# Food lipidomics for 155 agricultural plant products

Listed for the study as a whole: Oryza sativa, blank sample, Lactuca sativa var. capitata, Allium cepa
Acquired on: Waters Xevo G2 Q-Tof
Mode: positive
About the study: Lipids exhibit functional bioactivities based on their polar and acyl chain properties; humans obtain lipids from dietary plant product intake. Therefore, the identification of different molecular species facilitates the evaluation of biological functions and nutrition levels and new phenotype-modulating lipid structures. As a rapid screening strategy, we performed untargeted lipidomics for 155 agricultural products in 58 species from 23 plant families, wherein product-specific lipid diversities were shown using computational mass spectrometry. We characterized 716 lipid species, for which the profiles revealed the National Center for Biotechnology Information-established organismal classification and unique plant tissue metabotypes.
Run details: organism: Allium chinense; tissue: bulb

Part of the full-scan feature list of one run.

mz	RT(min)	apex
106.995	0.42	7.2e2
130.042	0.42	6.7e2
253.031	0.42	5.4e2
408.936	0.42	5.3e2
115.074	0.42	4.8e2
129.102	0.42	4.2e2
330.997	0.43	9.4e2
287.005	0.43	6.8e2
190.957	0.43	5.9e2
128.949	0.43	6.6e2
170.129	0.43	5.0e2
144.980	0.43	4.2e2
177.989	0.43	2.9e2
149.024	0.44	8.7e2
199.169	0.44	3.7e2
154.967	0.45	3.0e2
205.141	0.45	2.8e2
177.055	0.45	5.2e2
281.014	0.45	5.2e2
146.016	0.46	3.6e2
136.958	0.46	2.9e2
101.039	0.47	9.0e2
182.986	0.47	5.8e2
179.053	0.47	5.4e2
149.046	0.47	3.4e2
119.000	0.47	3.2e2
311.952	0.47	3.2e2
399.030	0.47	3.5e2
326.047	0.47	4.1e2
202.969	0.47	3.0e2
364.972	0.48	4.0e2
122.066	0.48	5.1e2
236.035	0.48	4.2e2
317.988	0.48	4.1e2
188.960	0.49	7.0e2
307.028	0.49	4.1e2
228.196	0.49	2.9e2
155.973	0.49	8.9e2
237.045	0.49	7.8e2
156.981	0.49	6.1e2
